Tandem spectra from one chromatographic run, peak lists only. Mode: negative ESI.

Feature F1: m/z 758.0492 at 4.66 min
MZ;Abund
758.0488;100
695.0499;66
696.0629;58
381.8902;51
417.2464;50
337.7311;43
536.1379;39
375.9196;37
374.3948;34
256.2294;33

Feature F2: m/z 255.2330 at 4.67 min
MZ;Abund
255.2326;100
99.9255;16
135.0856;5
199.8495;5
156.0585;5
163.9972;5
141.0926;5
78.9566;4
107.0102;4
108.0119;4

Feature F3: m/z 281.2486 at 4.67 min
MZ;Abund
281.2498;100
126.9047;32
116.9282;23
178.9128;10
212.2064;9
114.9377;8
83.0520;7
214.8986;6
265.2580;5
238.0532;5

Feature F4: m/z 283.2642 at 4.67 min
MZ;Abund
283.2643;100
126.9045;41
100.9319;5
230.1653;4
269.1626;4
118.0170;4
125.9320;4
183.0113;3
152.9195;3
224.0395;3

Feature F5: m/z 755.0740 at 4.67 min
MZ;Abund
755.0710;100
450.9816;14
311.2964;13
694.8706;13
726.2304;13
402.2614;12
669.3026;12
714.2033;12
696.0565;12
698.2025;12

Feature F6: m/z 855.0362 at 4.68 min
MZ;Abund
158.9759;100
100.9338;48
160.9361;19
159.9378;10
158.9397;10
159.9754;10
116.9279;9
101.9341;7
161.9380;4

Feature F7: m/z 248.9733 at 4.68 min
MZ;Abund
248.9727;100
209.0133;5
196.9138;5
182.0403;5
144.0072;4
160.8890;4
121.0495;3
163.0474;3
123.0169;3
216.9240;3

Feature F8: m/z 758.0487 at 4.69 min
MZ;Abund
758.0555;100
462.0837;73
477.9534;55
555.7729;55
742.9694;53
659.1476;52
667.0854;52
449.9854;51
701.5496;45
569.8182;43

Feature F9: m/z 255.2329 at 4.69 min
MZ;Abund
255.2316;100
99.9252;22
200.8575;11
176.9932;11
90.0343;9
100.9328;8
176.9059;8
184.0410;7
113.9408;6
138.0204;6

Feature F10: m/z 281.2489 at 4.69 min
MZ;Abund
281.2460;100
126.9054;87
212.2043;28
183.0105;10
116.9301;10
95.0506;9
100.9326;9
223.2110;9
140.0097;9
160.8987;7

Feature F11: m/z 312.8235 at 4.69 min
MZ;Abund
126.9046;100
271.0518;16
227.0606;3

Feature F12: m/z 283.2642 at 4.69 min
MZ;Abund
283.2641;100
126.9037;60
240.0455;6
268.1256;5
123.9499;5
226.1803;5
97.0665;5
156.9809;5
100.9338;5
174.0691;4

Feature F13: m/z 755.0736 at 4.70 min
MZ;Abund
755.0768;100
713.0596;34
695.0559;18
696.0562;18
676.7899;15
712.9026;14
632.4144;13
679.8971;11
612.0310;11
143.9607;11

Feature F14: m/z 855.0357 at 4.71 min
MZ;Abund
158.9749;100
100.9325;60
158.9395;33
159.9771;27
798.6513;14
160.9353;13
116.9278;8
159.9380;7
101.9332;5
472.1042;5

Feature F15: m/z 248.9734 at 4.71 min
MZ;Abund
248.9733;100
195.9065;3
123.8995;2
162.0224;2
149.1331;2
156.8942;2
214.9287;2
134.0327;2
196.0755;2
92.0476;2

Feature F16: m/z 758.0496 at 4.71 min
MZ;Abund
758.0493;100
695.0594;28
625.9059;24
697.7824;20
683.7774;20
594.9573;16
319.2260;16
605.5588;14
725.6427;14
614.9600;14

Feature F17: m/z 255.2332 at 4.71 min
MZ;Abund
255.2332;100
99.9252;13
155.1452;9
136.9512;8
211.0513;7
183.0115;7
154.9610;7
165.0922;7
200.0471;7
196.9695;6

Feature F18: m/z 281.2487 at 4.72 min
MZ;Abund
281.2493;100
126.9040;75
116.9278;43
238.0498;17
204.9053;10
181.1595;10
183.0111;8
197.8983;8
237.9902;8
111.0075;7

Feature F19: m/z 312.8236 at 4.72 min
MZ;Abund
126.9047;100
271.0512;19
227.0624;4
199.0305;3

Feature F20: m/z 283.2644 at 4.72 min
MZ;Abund
283.2650;100
126.9051;71
181.1596;10
212.1996;6
103.0576;6
243.1795;5
184.0163;4
206.9920;4
183.0140;4
92.9968;4

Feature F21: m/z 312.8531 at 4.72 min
MZ;Abund
126.9045;100
271.0514;18
227.0615;4
199.0304;4
173.9993;3

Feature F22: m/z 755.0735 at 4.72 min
MZ;Abund
695.0572;100
755.0838;68
158.9755;68
737.8914;50
697.0624;48
480.8567;47
353.2697;45
722.8675;43
597.2226;43
382.1396;42

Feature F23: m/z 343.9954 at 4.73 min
MZ;Abund
212.0235;100
283.2665;80
227.9841;73
256.0151;70
200.9727;47
184.9403;32
300.0082;30
343.9932;22
168.9707;22
257.0160;19

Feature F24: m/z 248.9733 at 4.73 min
MZ;Abund
248.9726;100
176.0325;4
120.0433;4
148.0045;3
224.1465;3
156.0295;3
185.1920;3
205.1624;3
205.1193;3
227.8916;2

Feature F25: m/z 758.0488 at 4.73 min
MZ;Abund
679.8516;100
758.0471;94
306.0756;83
328.0658;75
716.7350;71
632.1041;69
675.2927;63
551.3216;57
677.1620;57
531.3871;56

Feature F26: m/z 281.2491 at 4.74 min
MZ;Abund
281.2477;100
126.9048;64
183.0122;10
142.9257;10
116.9288;9
267.9885;8
103.0598;8
153.9937;7
179.0523;6
172.8863;6

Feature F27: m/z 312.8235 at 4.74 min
MZ;Abund
126.9046;100
271.0517;20
227.0616;7
199.0296;5

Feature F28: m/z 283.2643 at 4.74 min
MZ;Abund
283.2633;100
126.9047;35
102.0540;7
116.9267;5
190.9911;4
213.2031;4
212.2039;4
243.1630;4
146.0473;4
224.2066;4

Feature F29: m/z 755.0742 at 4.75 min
MZ;Abund
755.0803;100
315.0421;31
714.0632;30
695.0490;29
722.3218;26
591.8424;26
519.1922;23
626.3395;22
581.9922;22
306.0778;21

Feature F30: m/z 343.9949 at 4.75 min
MZ;Abund
283.2642;100
227.9835;57
184.9420;51
226.9779;44
300.0064;40
212.0233;33
96.9695;29
284.2661;26
212.9739;25
256.0127;25
